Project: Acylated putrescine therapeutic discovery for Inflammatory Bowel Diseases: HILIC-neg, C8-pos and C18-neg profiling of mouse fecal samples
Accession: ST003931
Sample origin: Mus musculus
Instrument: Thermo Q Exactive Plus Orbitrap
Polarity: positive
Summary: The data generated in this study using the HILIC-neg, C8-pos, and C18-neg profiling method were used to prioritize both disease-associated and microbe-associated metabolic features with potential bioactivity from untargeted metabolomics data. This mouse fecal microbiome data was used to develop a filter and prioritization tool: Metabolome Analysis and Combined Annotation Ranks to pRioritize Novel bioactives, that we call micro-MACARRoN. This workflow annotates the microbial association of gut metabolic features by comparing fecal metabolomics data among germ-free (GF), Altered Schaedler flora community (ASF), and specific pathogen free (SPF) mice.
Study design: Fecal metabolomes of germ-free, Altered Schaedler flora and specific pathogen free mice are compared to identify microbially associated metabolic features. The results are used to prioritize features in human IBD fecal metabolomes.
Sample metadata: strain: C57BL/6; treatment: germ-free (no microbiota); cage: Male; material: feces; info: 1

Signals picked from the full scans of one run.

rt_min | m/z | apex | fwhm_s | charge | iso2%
8.83 | 724.527 | 2.8e6 | 4 | 1 | -
8.83 | 744.590 | 1.2e6 | 4 | 1 | 11
8.84 | 810.601 | 1.5e6 | 6 | 1 | 17
8.85 | 648.556 | 5.3e6 | 4 | 1 | 11
8.85 | 617.514 | 1.2e6 | 4 | 1 | 15
8.86 | 634.541 | 3.6e7 | 4 | 1 | 10
8.86 | 639.496 | 3.6e7 | 5 | 1 | 10
8.86 | 655.470 | 3.1e6 | 5 | 1 | 13
8.86 | 768.577 | 7.5e6 | 4 | 1 | 15
8.90 | 589.480 | 1.9e6 | 4 | 1 | 8
8.90 | 584.525 | 1.6e6 | 4 | 1 | 8
8.90 | 579.441 | 1.5e6 | 5 | 1 | 9
8.93 | 610.184 | 2.6e6 | 3 | - | -
8.94 | 611.185 | 1.4e6 | 4 | - | -
8.94 | 750.544 | 1.3e6 | 4 | 1 | 18
8.96 | 540.535 | 1.4e6 | 4 | 1 | 8
8.97 | 786.601 | 3.6e7 | 4 | 1 | 13
8.97 | 808.583 | 3.7e6 | 4 | 1 | -
8.97 | 744.554 | 2.6e6 | 4 | 1 | 13
8.99 | 810.601 | 1.0e7 | 4 | 1 | -
8.99 | 768.554 | 2.6e6 | 3 | 1 | 13
9.03 | 615.496 | 2.8e7 | 4 | 1 | 9
9.03 | 610.541 | 2.3e7 | 3 | 1 | 9
9.03 | 624.556 | 3.8e6 | 4 | 1 | 9
9.03 | 631.470 | 2.6e6 | 4 | 1 | 11
9.10 | 593.457 | 3.1e6 | 4 | 1 | 10
9.10 | 615.439 | 2.0e6 | 3 | 1 | 11
9.11 | 746.606 | 1.8e6 | 5 | 1 | 12
9.11 | 744.590 | 1.5e6 | 4 | 1 | -
9.11 | 562.520 | 3.0e6 | 3 | - | -
9.11 | 553.459 | 2.3e6 | 3 | 1 | 8
9.12 | 702.543 | 2.4e6 | 4 | 1 | 14
9.12 | 548.504 | 1.3e7 | 4 | 1 | 8
9.13 | 840.654 | 2.9e6 | 3 | 1 | 16
9.13 | 762.601 | 1.6e6 | 4 | 1 | 13
9.13 | 563.523 | 1.2e6 | 4 | - | -
9.14 | 812.616 | 3.6e6 | 4 | 1 | 14
9.14 | 818.672 | 2.8e6 | 3 | 1 | 15
9.15 | 650.572 | 3.1e6 | 4 | 1 | 10
9.15 | 641.512 | 2.2e7 | 4 | 1 | 10
9.15 | 657.486 | 1.9e6 | 4 | 1 | 13
9.15 | 636.556 | 2.7e7 | 4 | 1 | 10
9.17 | 663.454 | 5.2e7 | 3 | 1 | 11
9.17 | 680.480 | 2.6e7 | 4 | 1 | 12
9.17 | 685.435 | 6.2e6 | 5 | 1 | 12
9.17 | 551.503 | 3.4e6 | 4 | 1 | 7
9.18 | 694.496 | 1.0e7 | 4 | 1 | 12
9.18 | 721.507 | 3.6e6 | 5 | 1 | 14
9.19 | 844.687 | 2.0e6 | 3 | 1 | 20
9.19 | 866.669 | 1.8e6 | 5 | 1 | -
9.19 | 586.541 | 6.8e6 | 5 | 1 | -
9.19 | 313.273 | 1.2e6 | 5 | 1 | -
9.19 | 600.556 | 1.1e6 | 6 | 1 | 10
9.21 | 591.496 | 6.6e6 | 5 | 1 | 8
9.25 | 746.570 | 1.8e6 | 4 | 1 | 11
9.25 | 824.659 | 1.5e6 | 3 | 1 | 15
9.25 | 693.564 | 1.4e6 | 5 | 1 | 11
9.26 | 788.617 | 6.7e6 | 4 | 1 | 13
9.27 | 752.559 | 1.6e6 | 4 | 1 | 20
9.33 | 617.512 | 1.3e7 | 4 | 1 | 9
9.33 | 626.572 | 2.0e6 | 3 | 1 | 10
9.33 | 633.485 | 1.4e6 | 4 | 1 | 12
9.33 | 612.556 | 1.2e7 | 3 | 1 | 10
9.34 | 832.687 | 1.8e6 | 3 | 1 | 16
9.35 | 854.669 | 2.0e6 | 4 | 1 | 17
9.35 | 580.546 | 1.1e6 | 3 | 1 | 11
9.44 | 659.502 | 1.4e6 | 5 | - | -
9.46 | 643.528 | 1.4e7 | 5 | 1 | 10
9.46 | 638.573 | 1.0e7 | 4 | 1 | 10
9.46 | 652.588 | 1.5e6 | 4 | 1 | 12
9.52 | 684.203 | 2.4e6 | 4 | 1 | 45
9.55 | 868.685 | 4.2e6 | 3 | 1 | 17
9.55 | 846.704 | 2.9e6 | 4 | 1 | 16
9.56 | 669.543 | 1.4e6 | 4 | 1 | 12
9.59 | 579.535 | 7.1e6 | 4 | 1 | 9
9.60 | 628.588 | 2.8e6 | 5 | 1 | 10
9.61 | 619.527 | 1.6e7 | 6 | 1 | 9
9.61 | 614.572 | 1.2e7 | 5 | 1 | 9
9.61 | 635.501 | 1.5e6 | 6 | 1 | 12
9.75 | 645.543 | 2.5e6 | 4 | 1 | 10
9.75 | 640.588 | 1.5e6 | 4 | 1 | 11
9.84 | 753.582 | 1.3e6 | 4 | 1 | -
9.89 | 690.637 | 1.2e6 | 4 | 1 | 10
9.97 | 647.459 | 6.5e6 | 4 | 1 | 11
9.98 | 607.566 | 4.8e6 | 4 | 1 | 10
9.99 | 647.559 | 1.1e7 | 6 | 1 | 10
10.00 | 656.619 | 1.6e6 | 5 | 1 | -
10.01 | 642.604 | 8.0e6 | 6 | 1 | 11
10.02 | 663.532 | 1.2e6 | 6 | 1 | 14
10.10 | 758.222 | 1.6e6 | 3 | 1 | 56
10.22 | 837.658 | 1.6e6 | 4 | 1 | 18
10.29 | 650.645 | 3.8e6 | 4 | 1 | 13
10.29 | 672.627 | 1.8e6 | 4 | 1 | -
10.32 | 648.608 | 3.7e6 | 3 | 1 | 13
10.32 | 653.563 | 2.7e6 | 3 | 1 | 13
10.44 | 659.595 | 1.2e6 | 4 | 1 | 11
10.46 | 545.509 | 1.2e6 | 5 | 1 | 9
10.46 | 562.535 | 4.7e6 | 3 | 1 | 11
10.46 | 583.464 | 1.3e6 | 5 | 1 | 12
10.47 | 819.627 | 2.0e6 | 3 | 1 | 19
10.47 | 814.671 | 1.6e6 | 3 | 1 | 18
10.75 | 817.611 | 3.0e6 | 4 | 1 | 18
10.75 | 812.656 | 2.7e6 | 4 | 1 | 18
11.00 | 841.610 | 1.4e6 | 6 | 1 | 17
11.00 | 826.671 | 3.1e6 | 4 | 1 | 19
11.00 | 795.629 | 2.7e6 | 4 | 1 | 19
11.01 | 812.655 | 1.5e7 | 4 | 1 | 19
11.01 | 817.611 | 8.2e6 | 4 | 1 | 20
11.25 | 894.755 | 1.1e7 | 3 | 1 | 20
11.25 | 899.711 | 6.5e6 | 3 | 1 | 21
11.25 | 908.771 | 1.3e6 | 3 | 1 | 19
11.25 | 915.684 | 1.3e6 | 3 | 1 | 25
11.38 | 870.755 | 7.5e6 | 4 | - | -
11.38 | 872.762 | 1.4e6 | 3 | 1 | -
11.39 | 875.710 | 4.8e6 | 4 | 1 | 20
11.40 | 871.759 | 4.5e6 | 3 | - | -
11.40 | 766.650 | 1.2e6 | 3 | 1 | 16
11.43 | 820.739 | 2.1e6 | 5 | 1 | 18
11.43 | 825.694 | 1.3e6 | 3 | 1 | 17
11.46 | 903.732 | 3.8e6 | 4 | - | -
11.46 | 896.770 | 4.9e7 | 3 | 1 | 20
11.46 | 910.785 | 4.7e6 | 4 | 1 | 22
11.46 | 918.702 | 1.5e6 | 4 | - | -
11.47 | 901.725 | 1.7e7 | 4 | 1 | -
11.48 | 917.699 | 2.5e6 | 5 | - | -
11.53 | 846.755 | 5.4e6 | 4 | 1 | 20
11.53 | 851.710 | 3.1e6 | 4 | 1 | 21
11.53 | 682.650 | 2.2e6 | 3 | 1 | 12
11.53 | 687.605 | 1.4e6 | 3 | 1 | 14
11.57 | 801.694 | 1.7e6 | 4 | 1 | 16
11.58 | 796.739 | 4.2e6 | 4 | 1 | 17
11.61 | 872.770 | 4.8e7 | 4 | 1 | 19
11.61 | 877.725 | 1.8e7 | 4 | 1 | 18
11.61 | 886.785 | 4.4e6 | 4 | 1 | 19
11.61 | 893.699 | 2.3e6 | 5 | 1 | 26
11.61 | 880.716 | 2.4e6 | 3 | 1 | -
11.62 | 708.665 | 1.3e6 | 4 | 1 | 13
11.65 | 847.657 | 1.2e6 | 4 | 1 | -
11.66 | 827.710 | 1.8e6 | 3 | 1 | 17
11.67 | 822.754 | 5.1e6 | 4 | 1 | 17
11.68 | 898.786 | 3.9e7 | 4 | 1 | 21
11.68 | 903.741 | 1.4e7 | 4 | 1 | 20
11.68 | 912.801 | 3.5e6 | 4 | 1 | -
11.68 | 919.714 | 2.0e6 | 4 | - | -
11.70 | 920.718 | 1.2e6 | 4 | - | -
11.73 | 848.771 | 2.5e7 | 4 | 1 | 18
11.73 | 862.786 | 2.4e6 | 4 | 1 | 19
11.74 | 853.726 | 9.2e6 | 5 | 1 | 19
11.75 | 869.700 | 1.3e6 | 5 | 1 | 25
11.79 | 671.574 | 2.1e6 | 3 | 1 | 14
11.79 | 369.352 | 2.0e6 | 4 | 1 | 5
11.80 | 666.619 | 3.4e6 | 4 | 1 | 12
11.82 | 874.786 | 3.8e7 | 4 | 1 | 20
11.82 | 879.741 | 1.4e7 | 4 | 1 | 20
11.82 | 888.801 | 3.7e6 | 4 | 1 | 23
11.82 | 896.718 | 1.3e6 | 4 | 1 | 11
11.82 | 316.321 | 1.2e6 | 327 | - | -
11.84 | 895.715 | 1.9e6 | 4 | - | -
11.88 | 830.729 | 3.0e6 | 4 | - | -
11.88 | 692.634 | 2.3e6 | 5 | 1 | -
11.88 | 697.589 | 1.3e6 | 4 | 1 | 14
11.88 | 826.777 | 3.0e6 | 4 | - | -
11.88 | 838.786 | 1.8e6 | 4 | 1 | 18
11.89 | 829.726 | 5.6e6 | 4 | - | -
11.90 | 824.771 | 1.7e7 | 4 | 1 | -
11.93 | 900.802 | 2.7e7 | 4 | 1 | 20
11.93 | 905.757 | 9.5e6 | 4 | 1 | 22
11.93 | 914.817 | 2.7e6 | 4 | 1 | 20
11.93 | 921.731 | 1.4e6 | 4 | 1 | 27
11.93 | 409.383 | 2.6e6 | 5 | 1 | 5
11.93 | 711.605 | 1.6e6 | 4 | - | -
11.93 | 707.653 | 1.6e6 | 4 | 1 | -
11.94 | 706.650 | 2.8e6 | 4 | - | -
11.97 | 855.741 | 6.2e6 | 5 | - | -
11.98 | 850.786 | 1.7e7 | 4 | 1 | 19
11.98 | 864.801 | 1.7e6 | 5 | 1 | 20
11.98 | 856.745 | 3.7e6 | 5 | - | -
11.98 | 680.634 | 3.2e6 | 4 | 1 | 13
11.98 | 383.367 | 1.7e6 | 4 | - | -
11.98 | 685.589 | 1.7e6 | 5 | 1 | 17
12.00 | 926.817 | 1.4e6 | 4 | 1 | 25
12.06 | 876.802 | 1.7e7 | 4 | 1 | 19
12.06 | 881.757 | 7.8e6 | 4 | 1 | 20
12.06 | 890.817 | 1.7e6 | 4 | 1 | 22
12.09 | 369.352 | 1.1e6 | 5 | 1 | 5
12.14 | 725.621 | 1.4e6 | 5 | 1 | 16
12.14 | 423.398 | 1.7e6 | 5 | 1 | -
12.15 | 720.665 | 2.0e6 | 5 | 1 | 14
12.16 | 902.817 | 1.2e7 | 4 | 1 | 22
12.16 | 907.772 | 4.9e6 | 4 | 1 | 21
12.17 | 694.650 | 8.7e6 | 4 | 1 | 14
12.17 | 397.383 | 4.8e6 | 4 | 1 | 5
12.17 | 699.605 | 4.7e6 | 5 | 1 | -
12.17 | 708.665 | 1.7e6 | 6 | 1 | 15
12.22 | 852.802 | 6.2e6 | 4 | 1 | 19
12.23 | 857.757 | 2.5e6 | 4 | 1 | 19
12.24 | 928.833 | 1.4e6 | 4 | 1 | 22
12.31 | 883.773 | 2.5e6 | 5 | 1 | 19
12.32 | 878.818 | 4.9e6 | 4 | 1 | 20
12.38 | 701.621 | 1.9e6 | 4 | 1 | 14
12.38 | 696.666 | 1.7e6 | 4 | 1 | 13
12.41 | 904.833 | 2.7e6 | 4 | 1 | 21
12.41 | 909.789 | 1.5e6 | 5 | 1 | 20
12.50 | 397.383 | 1.8e6 | 4 | 1 | 5
12.58 | 880.833 | 1.2e6 | 5 | 1 | 20
12.99 | 360.324 | 3.0e6 | 136 | - | -
13.40 | 288.290 | 3.7e6 | 324 | 1 | -
13.41 | 237.075 | 1.1e6 | 135 | 1 | -
13.41 | 282.905 | 1.5e6 | 123 | - | -
13.50 | 296.220 | 1.2e6 | 146 | - | -
13.52 | 242.211 | 5.4e6 | 213 | - | -
14.04 | 226.180 | 2.2e6 | 420 | - | -
